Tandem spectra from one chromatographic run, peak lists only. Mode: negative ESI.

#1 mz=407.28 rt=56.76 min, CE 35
192.87: 1; 260.81: 2; 293.03: 14; 311.00: 100; 312.03: 12; 321.67: 2; 325.11: 2; 327.46: 2; 334.91: 1; 343.20: 2; 347.30: 1; 350.98: 1; 361.34: 43; 363.06: 6; 364.34: 2; 371.28: 6; 372.24: 12; 380.06: 6; 389.09: 35; 389.89: 6

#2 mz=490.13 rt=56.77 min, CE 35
373.17: 2; 382.04: 3; 391.71: 2; 394.05: 2; 401.34: 2; 415.94: 1; 426.38: 1; 437.58: 1; 443.40: 8; 444.13: 14; 446.23: 2; 452.24: 4; 454.25: 100; 455.37: 5; 458.28: 1; 459.69: 3; 471.99: 3; 473.20: 4; 480.27: 5

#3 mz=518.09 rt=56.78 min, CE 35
314.92: 6; 390.66: 4; 403.42: 11; 444.32: 4; 446.39: 3; 454.39: 4; 455.27: 36; 461.06: 13; 471.27: 8; 472.27: 22; 473.76: 25; 482.17: 100; 498.01: 6; 499.27: 38; 500.16: 34; 501.42: 30; 508.25: 5

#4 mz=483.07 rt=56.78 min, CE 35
185.14: 5; 200.67: 25; 255.27: 22; 306.27: 13; 342.00: 12; 355.11: 12; 381.41: 11; 384.07: 20; 385.27: 8; 386.31: 8; 413.95: 12; 419.71: 29; 420.55: 13; 435.98: 10; 437.18: 100; 439.41: 22; 445.08: 42; 446.38: 25; 447.24: 34; 455.05: 33; 463.80: 39; 465.14: 44

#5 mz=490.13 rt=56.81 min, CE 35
359.18: 1; 375.23: 3; 382.10: 1; 393.36: 1; 393.96: 1; 422.07: 1; 427.51: 1; 435.87: 2; 443.64: 9; 444.62: 8; 446.93: 2; 454.16: 100; 455.12: 2; 472.08: 7

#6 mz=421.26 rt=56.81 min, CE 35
167.12: 12; 211.09: 7; 269.23: 5; 293.16: 5; 324.37: 5; 325.34: 8; 339.09: 11; 341.47: 4; 343.44: 7; 355.03: 4; 357.35: 90; 358.28: 13; 375.19: 100; 377.14: 11; 379.29: 4; 386.11: 34; 392.95: 6; 401.12: 5; 403.20: 24; 404.42: 5; 405.89: 7; 412.04: 4

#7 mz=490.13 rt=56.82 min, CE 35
228.25: 1; 311.16: 3; 345.49: 2; 367.10: 2; 369.74: 3; 406.94: 18; 432.73: 2; 434.50: 5; 445.38: 52; 446.43: 15; 447.82: 5; 448.73: 4; 454.35: 51; 455.27: 26; 456.27: 100; 463.86: 9; 473.46: 4; 474.26: 5; 475.07: 1

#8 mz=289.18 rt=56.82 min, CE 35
174.81: 2; 227.22: 2; 243.94: 1; 244.97: 3; 271.23: 100; 273.25: 2

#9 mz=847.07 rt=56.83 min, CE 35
535.43: 5; 761.99: 20; 764.71: 23; 767.26: 12; 782.69: 8; 789.82: 50; 803.19: 11; 811.07: 14; 819.86: 12; 828.70: 100; 830.19: 8; 831.79: 11; 837.61: 30; 846.79: 11

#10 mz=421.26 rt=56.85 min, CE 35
273.39: 5; 279.87: 4; 302.88: 4; 325.30: 20; 340.65: 12; 347.91: 20; 349.83: 10; 352.87: 10; 357.26: 66; 358.07: 7; 375.16: 100; 375.77: 5; 377.11: 8; 377.75: 4; 378.42: 3; 384.20: 20; 385.17: 8; 386.14: 17; 402.82: 28; 403.55: 17; 417.33: 9; 420.97: 4

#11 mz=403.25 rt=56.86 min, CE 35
129.16: 11; 245.75: 5; 246.92: 5; 248.17: 5; 277.54: 16; 289.38: 22; 306.89: 26; 307.56: 9; 339.42: 69; 340.87: 7; 342.15: 5; 343.87: 15; 344.98: 7; 353.55: 5; 357.19: 100; 359.21: 24; 359.89: 16; 365.96: 29; 367.27: 46; 374.53: 13; 385.19: 60; 391.84: 7

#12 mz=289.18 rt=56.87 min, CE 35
109.06: 1; 174.85: 1; 227.10: 1; 245.24: 2; 253.14: 2; 271.29: 100; 273.28: 1

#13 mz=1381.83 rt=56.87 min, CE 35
1382.05: 100

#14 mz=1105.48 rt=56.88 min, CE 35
874.26: 9; 951.33: 32; 976.16: 45; 1019.74: 37; 1042.20: 61; 1086.06: 100; 1103.06: 11

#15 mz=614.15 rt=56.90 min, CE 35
293.02: 15; 512.33: 69; 517.21: 11; 518.24: 32; 526.24: 21; 533.48: 12; 541.99: 15; 545.47: 10; 547.04: 95; 550.06: 28; 556.87: 11; 568.01: 45; 569.65: 51; 570.41: 75; 572.90: 9; 577.37: 33; 590.88: 51; 595.70: 100; 597.34: 12; 613.96: 13

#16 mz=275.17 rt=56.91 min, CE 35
183.04: 1; 231.25: 3; 257.17: 100; 259.31: 5

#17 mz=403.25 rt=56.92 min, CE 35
227.11: 11; 274.99: 4; 289.04: 9; 297.00: 7; 305.21: 7; 307.06: 50; 317.32: 9; 321.44: 4; 335.03: 3; 339.35: 51; 340.59: 3; 345.53: 4; 347.97: 20; 357.28: 100; 358.16: 9; 358.83: 6; 359.71: 19; 367.42: 14; 368.25: 3; 372.99: 4; 385.29: 58; 401.03: 6

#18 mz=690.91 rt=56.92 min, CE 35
397.44: 16; 507.86: 24; 574.49: 14; 594.36: 6; 605.95: 75; 609.06: 8; 626.79: 14; 633.81: 5; 644.25: 12; 645.08: 61; 654.82: 100; 670.10: 38; 672.98: 24; 690.84: 34

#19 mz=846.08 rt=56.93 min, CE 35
327.27: 24; 375.30: 31; 426.13: 23; 570.49: 78; 586.26: 27; 605.15: 27; 635.61: 28; 733.43: 15; 736.90: 49; 754.77: 100; 762.68: 78; 770.94: 15; 777.84: 58; 779.35: 39; 789.15: 60; 799.53: 17; 801.66: 69; 809.30: 29; 827.93: 52; 828.78: 58

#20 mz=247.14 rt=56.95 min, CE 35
229.08: 100; 231.17: 2

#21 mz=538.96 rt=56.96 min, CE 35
169.01: 2; 281.21: 2; 309.20: 2; 349.30: 2; 431.06: 100; 467.52: 2; 471.10: 4; 478.12: 2; 492.92: 15; 493.55: 6; 499.04: 2; 503.95: 1; 508.93: 2; 520.74: 12; 521.74: 2; 529.42: 1; 530.89: 2

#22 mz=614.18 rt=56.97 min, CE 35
335.16: 16; 407.24: 19; 438.97: 65; 460.70: 13; 481.70: 38; 513.78: 45; 529.89: 10; 545.64: 43; 551.58: 22; 556.20: 22; 568.13: 100; 570.00: 68; 571.15: 40; 574.18: 14; 584.97: 50; 590.73: 30; 595.03: 12; 595.83: 11; 596.45: 17; 605.03: 20; 605.94: 13; 608.97: 26

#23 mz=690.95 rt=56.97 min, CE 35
341.77: 16; 356.21: 20; 418.72: 16; 476.90: 15; 520.65: 20; 551.91: 18; 610.79: 27; 622.82: 47; 628.70: 10; 644.80: 40; 647.55: 24; 667.52: 9; 669.20: 45; 671.61: 5; 672.35: 100; 690.66: 49

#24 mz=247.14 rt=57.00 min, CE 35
229.11: 100; 231.13: 3

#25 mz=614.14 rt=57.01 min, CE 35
178.94: 19; 263.27: 37; 368.50: 15; 395.92: 41; 411.42: 40; 426.55: 37; 435.29: 35; 458.08: 18; 484.10: 27; 517.27: 12; 550.19: 11; 556.51: 7; 567.65: 15; 569.00: 18; 578.42: 24; 595.74: 100; 596.63: 75; 597.79: 56; 604.97: 27

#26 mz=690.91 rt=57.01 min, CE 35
442.07: 54; 460.51: 14; 578.11: 8; 594.33: 18; 607.06: 19; 610.45: 22; 623.15: 12; 639.53: 26; 640.78: 16; 645.13: 28; 646.85: 18; 658.79: 11; 670.71: 6; 672.91: 100; 673.56: 71; 682.99: 38; 690.77: 16

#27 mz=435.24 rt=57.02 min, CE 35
246.14: 7; 262.97: 5; 289.26: 6; 317.12: 7; 318.84: 11; 319.45: 7; 321.50: 6; 335.49: 8; 339.01: 23; 343.21: 5; 347.25: 6; 371.21: 49; 389.12: 100; 391.89: 18; 393.24: 6; 398.15: 5; 398.85: 5; 415.29: 12; 416.88: 46; 418.23: 6; 420.58: 10; 425.98: 22

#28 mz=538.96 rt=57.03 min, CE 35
168.96: 2; 214.99: 1; 279.42: 3; 309.01: 2; 403.22: 1; 418.43: 1; 431.02: 100; 440.18: 1; 443.20: 1; 451.22: 1; 470.99: 2; 475.16: 1; 492.39: 9; 493.46: 10; 494.61: 4; 500.19: 1; 503.02: 1; 520.81: 7; 521.70: 1

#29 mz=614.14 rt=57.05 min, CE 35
270.19: 86; 435.20: 19; 476.51: 15; 518.16: 34; 525.22: 23; 531.32: 18; 540.09: 58; 549.01: 26; 550.96: 17; 559.75: 77; 567.66: 80; 570.72: 42; 572.95: 23; 578.31: 65; 590.56: 31; 595.08: 100; 596.49: 30; 597.46: 33; 605.75: 81

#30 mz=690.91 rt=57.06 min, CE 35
606.09: 13; 627.11: 24; 631.26: 28; 632.80: 20; 640.48: 9; 644.49: 85; 645.84: 23; 652.76: 67; 663.63: 13; 667.90: 9; 669.71: 100; 672.57: 40; 673.28: 19; 684.85: 11; 690.77: 7

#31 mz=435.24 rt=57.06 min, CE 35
215.22: 9; 274.64: 20; 289.27: 11; 295.87: 17; 313.03: 15; 339.21: 9; 349.08: 11; 349.91: 16; 353.22: 41; 361.83: 15; 371.34: 100; 372.46: 13; 389.21: 71; 390.34: 18; 391.13: 69; 392.77: 22; 398.12: 13; 399.38: 26; 400.23: 16; 412.29: 26; 416.45: 10; 417.20: 44

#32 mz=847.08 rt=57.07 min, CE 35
756.71: 11; 762.39: 27; 777.43: 38; 782.21: 36; 787.32: 100; 791.00: 40; 791.77: 28; 801.48: 15; 802.82: 22; 803.55: 13; 811.21: 11; 823.60: 44; 829.75: 27; 847.01: 14

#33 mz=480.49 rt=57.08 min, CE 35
195.03: 13; 257.57: 26; 262.99: 10; 331.14: 12; 338.10: 28; 359.26: 15; 377.78: 9; 383.76: 12; 384.65: 30; 394.82: 23; 396.82: 11; 406.24: 20; 434.06: 46; 435.14: 33; 436.31: 21; 437.12: 9; 442.32: 19; 444.19: 100; 444.83: 14; 462.22: 8; 463.03: 26; 471.85: 9

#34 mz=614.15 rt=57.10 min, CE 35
262.96: 43; 333.20: 24; 456.15: 32; 457.15: 27; 495.72: 100; 500.99: 43; 517.38: 62; 518.11: 93; 568.17: 20; 569.00: 42; 571.02: 11; 577.44: 18; 578.04: 95; 591.41: 64; 596.14: 14

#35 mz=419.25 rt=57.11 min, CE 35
215.20: 3; 221.28: 3; 250.19: 5; 289.03: 13; 291.03: 3; 299.44: 3; 330.97: 3; 342.33: 3; 343.79: 4; 347.59: 4; 351.06: 8; 355.41: 28; 356.26: 7; 373.18: 100; 374.92: 5; 378.98: 4; 383.30: 11; 384.22: 8; 391.20: 6; 397.77: 7; 401.11: 19; 403.10: 4

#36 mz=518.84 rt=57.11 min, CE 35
261.81: 4; 362.49: 3; 370.37: 11; 422.51: 8; 425.26: 7; 434.72: 13; 444.27: 11; 446.23: 9; 451.00: 7; 455.28: 24; 456.30: 36; 470.78: 10; 472.25: 24; 473.65: 44; 475.01: 6; 477.65: 3; 479.78: 21; 482.26: 100; 483.21: 10; 500.95: 23; 501.86: 13; 510.56: 2

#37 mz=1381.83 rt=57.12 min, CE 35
1329.11: 24; 1363.77: 100

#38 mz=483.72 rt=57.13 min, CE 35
217.97: 12; 310.63: 11; 325.19: 13; 337.93: 18; 377.04: 38; 400.00: 12; 403.34: 11; 411.30: 15; 420.33: 11; 422.54: 16; 435.31: 26; 437.06: 35; 437.92: 30; 440.16: 20; 444.58: 14; 447.46: 23; 448.23: 54; 449.22: 22; 462.49: 14; 463.45: 10; 465.33: 100; 466.17: 13

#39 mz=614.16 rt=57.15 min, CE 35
296.01: 8; 355.41: 44; 386.27: 24; 418.36: 22; 471.99: 14; 511.85: 10; 518.28: 17; 528.22: 18; 539.52: 11; 547.10: 14; 551.60: 12; 567.12: 8; 577.93: 66; 584.68: 17; 585.67: 8; 590.81: 7; 591.58: 21; 595.78: 100; 597.77: 36; 599.77: 12; 605.28: 82; 614.12: 7

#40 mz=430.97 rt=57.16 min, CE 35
144.94: 13; 308.81: 21; 311.50: 16; 315.07: 14; 335.21: 16; 343.01: 16; 357.39: 12; 367.45: 7; 372.98: 9; 381.16: 9; 384.23: 24; 385.24: 80; 387.14: 49; 387.86: 9; 394.14: 77; 395.25: 36; 401.57: 12; 407.37: 26; 411.14: 13; 412.30: 37; 413.07: 100; 414.14: 9

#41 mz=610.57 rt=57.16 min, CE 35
271.14: 7; 370.37: 7; 394.30: 13; 481.04: 17; 492.07: 5; 523.15: 5; 525.06: 19; 533.04: 8; 538.02: 16; 542.70: 17; 550.18: 10; 564.14: 100; 566.96: 4; 572.84: 16; 574.13: 20; 592.21: 30; 593.12: 25; 610.65: 25

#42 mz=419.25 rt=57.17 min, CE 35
273.01: 5; 305.13: 6; 307.64: 4; 309.09: 3; 337.06: 10; 345.13: 3; 351.14: 14; 355.20: 53; 356.28: 5; 361.10: 3; 363.28: 4; 373.34: 100; 374.90: 3; 382.93: 4; 384.10: 30; 396.37: 6; 397.35: 13; 400.80: 25; 401.42: 11; 402.09: 9; 404.18: 4; 413.18: 3

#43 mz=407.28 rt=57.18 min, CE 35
244.05: 3; 274.98: 3; 278.25: 3; 293.05: 26; 294.07: 4; 308.65: 2; 310.95: 100; 312.10: 14; 317.04: 3; 331.78: 4; 343.60: 4; 347.92: 2; 359.48: 5; 361.23: 37; 363.07: 3; 369.66: 2; 371.28: 7; 372.19: 4; 379.37: 4; 389.07: 54; 390.12: 11; 404.28: 2

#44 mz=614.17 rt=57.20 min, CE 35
418.40: 17; 454.22: 31; 455.99: 18; 518.09: 39; 527.68: 35; 546.03: 21; 563.58: 33; 567.95: 100; 570.22: 32; 590.47: 19; 592.35: 55; 595.37: 81; 596.92: 28; 599.59: 15

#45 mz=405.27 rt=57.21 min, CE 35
275.24: 2; 282.13: 1; 291.17: 2; 295.13: 1; 305.04: 1; 307.36: 2; 308.87: 1; 319.28: 2; 321.51: 1; 341.30: 23; 346.27: 1; 353.13: 1; 359.19: 100; 362.05: 2; 366.94: 2; 370.22: 8; 387.46: 6; 405.24: 2

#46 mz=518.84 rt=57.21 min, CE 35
256.24: 7; 383.47: 7; 397.07: 8; 402.86: 17; 422.23: 27; 430.83: 13; 431.61: 24; 435.05: 10; 445.01: 9; 446.26: 16; 447.48: 13; 455.43: 30; 456.18: 45; 472.64: 9; 475.31: 55; 480.34: 17; 482.21: 100; 483.42: 49; 490.65: 17; 495.59: 34; 500.20: 18; 501.45: 17

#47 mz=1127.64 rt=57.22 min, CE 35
1023.55: 100; 1067.44: 75; 1070.41: 20; 1106.72: 61

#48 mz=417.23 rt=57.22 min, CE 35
127.15: 9; 161.80: 4; 271.15: 3; 316.35: 4; 331.41: 4; 335.17: 5; 343.25: 7; 345.40: 14; 349.04: 9; 353.30: 80; 354.95: 3; 359.01: 3; 371.20: 100; 373.07: 17; 379.31: 9; 381.21: 6; 387.79: 7; 390.22: 13; 396.87: 5; 398.97: 22; 399.88: 4; 412.21: 7

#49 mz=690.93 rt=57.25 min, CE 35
348.97: 10; 437.48: 89; 456.74: 31; 575.18: 38; 593.54: 39; 607.07: 19; 626.90: 55; 644.78: 40; 654.91: 12; 669.38: 11; 672.89: 37; 673.61: 28; 690.83: 100

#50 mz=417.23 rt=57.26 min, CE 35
172.98: 4; 227.11: 4; 282.99: 5; 317.16: 4; 333.16: 7; 345.18: 8; 348.87: 5; 353.32: 100; 355.33: 7; 357.33: 5; 361.57: 5; 371.15: 92; 372.11: 8; 372.99: 17; 374.07: 17; 379.17: 5; 381.37: 6; 383.41: 6; 398.50: 19; 399.15: 31; 400.23: 5; 401.25: 8

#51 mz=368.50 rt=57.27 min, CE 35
138.94: 8; 213.75: 9; 219.82: 22; 232.89: 14; 245.74: 10; 247.02: 8; 263.11: 15; 272.20: 10; 275.26: 7; 279.28: 10; 289.17: 10; 322.11: 42; 323.55: 13; 325.35: 36; 330.07: 14; 331.88: 10; 332.59: 33; 339.01: 14; 347.99: 19; 350.29: 100; 351.02: 19; 352.90: 10

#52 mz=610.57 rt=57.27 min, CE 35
219.89: 11; 280.02: 14; 297.28: 15; 300.34: 16; 443.19: 26; 513.36: 38; 525.74: 10; 535.90: 16; 542.16: 9; 546.03: 26; 549.97: 41; 553.96: 53; 563.79: 14; 564.50: 20; 566.56: 86; 568.25: 35; 572.03: 19; 574.07: 100; 574.75: 12; 591.96: 66; 605.12: 16; 610.79: 8

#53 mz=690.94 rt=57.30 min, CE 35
364.20: 13; 450.17: 7; 556.06: 11; 603.55: 11; 609.87: 11; 636.33: 46; 637.20: 5; 644.69: 100; 645.47: 18; 654.21: 5; 671.08: 24; 672.46: 69; 673.92: 8; 674.73: 12; 688.63: 9; 690.99: 17

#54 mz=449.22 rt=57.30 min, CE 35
185.12: 7; 233.27: 10; 273.21: 8; 353.39: 8; 359.13: 5; 362.89: 11; 369.22: 13; 379.72: 6; 381.05: 32; 401.45: 6; 403.09: 38; 403.74: 5; 405.74: 68; 406.62: 9; 413.82: 13; 414.51: 12; 422.10: 9; 426.63: 14; 430.11: 11; 431.05: 100; 432.07: 9; 439.44: 15

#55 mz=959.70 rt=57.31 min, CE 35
891.15: 53; 905.30: 27; 923.14: 100; 931.81: 28; 940.85: 56; 942.99: 66

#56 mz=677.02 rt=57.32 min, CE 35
458.62: 16; 505.20: 16; 536.93: 20; 566.91: 12; 576.65: 21; 589.45: 15; 591.11: 39; 593.22: 19; 604.85: 61; 608.22: 52; 613.06: 100; 623.04: 11; 628.44: 25; 630.83: 35; 632.01: 24; 639.88: 73; 641.13: 58; 668.03: 16

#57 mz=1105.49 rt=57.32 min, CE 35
800.10: 33; 893.98: 7; 1036.57: 47; 1059.95: 26; 1083.16: 60; 1086.17: 100; 1087.88: 5; 1091.70: 10

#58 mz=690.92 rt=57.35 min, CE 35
329.94: 7; 472.10: 14; 530.15: 21; 545.38: 9; 585.30: 8; 588.14: 15; 628.32: 7; 632.17: 15; 644.60: 45; 646.86: 20; 654.65: 18; 672.57: 100; 673.72: 34

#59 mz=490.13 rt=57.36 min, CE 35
333.23: 1; 337.31: 2; 343.15: 1; 368.19: 2; 376.19: 4; 405.92: 2; 438.43: 4; 443.59: 10; 444.30: 5; 452.36: 2; 453.73: 19; 454.36: 100; 455.26: 4; 457.40: 2; 463.00: 2; 468.82: 3; 471.44: 10; 472.32: 3; 480.76: 8; 481.43: 3

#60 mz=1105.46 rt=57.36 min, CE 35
971.88: 23; 1021.04: 54; 1057.10: 100; 1059.10: 13; 1082.71: 9; 1088.89: 49; 1092.12: 6; 1103.09: 25; 1105.46: 41

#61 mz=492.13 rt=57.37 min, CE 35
302.17: 4; 327.85: 1; 339.14: 2; 343.31: 1; 359.24: 2; 377.65: 4; 396.15: 3; 402.22: 2; 407.07: 23; 430.18: 2; 445.39: 54; 446.51: 11; 448.34: 1; 453.09: 2; 454.40: 47; 455.44: 46; 456.36: 100; 457.49: 2; 473.81: 13; 474.59: 2; 477.82: 1; 482.81: 2

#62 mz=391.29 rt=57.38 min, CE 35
152.89: 4; 159.79: 3; 209.01: 4; 219.16: 8; 275.28: 4; 281.00: 6; 292.96: 5; 304.46: 8; 305.13: 5; 307.19: 5; 316.90: 6; 327.40: 8; 329.45: 9; 344.75: 39; 345.42: 57; 346.76: 14; 347.84: 16; 355.22: 44; 356.20: 7; 371.39: 5; 373.30: 100; 382.36: 4

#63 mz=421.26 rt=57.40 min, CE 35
205.06: 6; 263.88: 5; 285.37: 7; 301.28: 6; 308.05: 3; 325.34: 7; 329.21: 5; 335.30: 5; 343.48: 5; 355.79: 5; 357.34: 97; 358.37: 11; 372.49: 7; 373.40: 3; 375.21: 100; 385.15: 17; 386.16: 13; 403.16: 29; 404.19: 11; 405.05: 3; 412.16: 8; 417.34: 3

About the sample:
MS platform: LTQ-FT (Thermo Fisher Scientific)
Sample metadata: a blank or control run
Title: LC-MS analysis of parsley
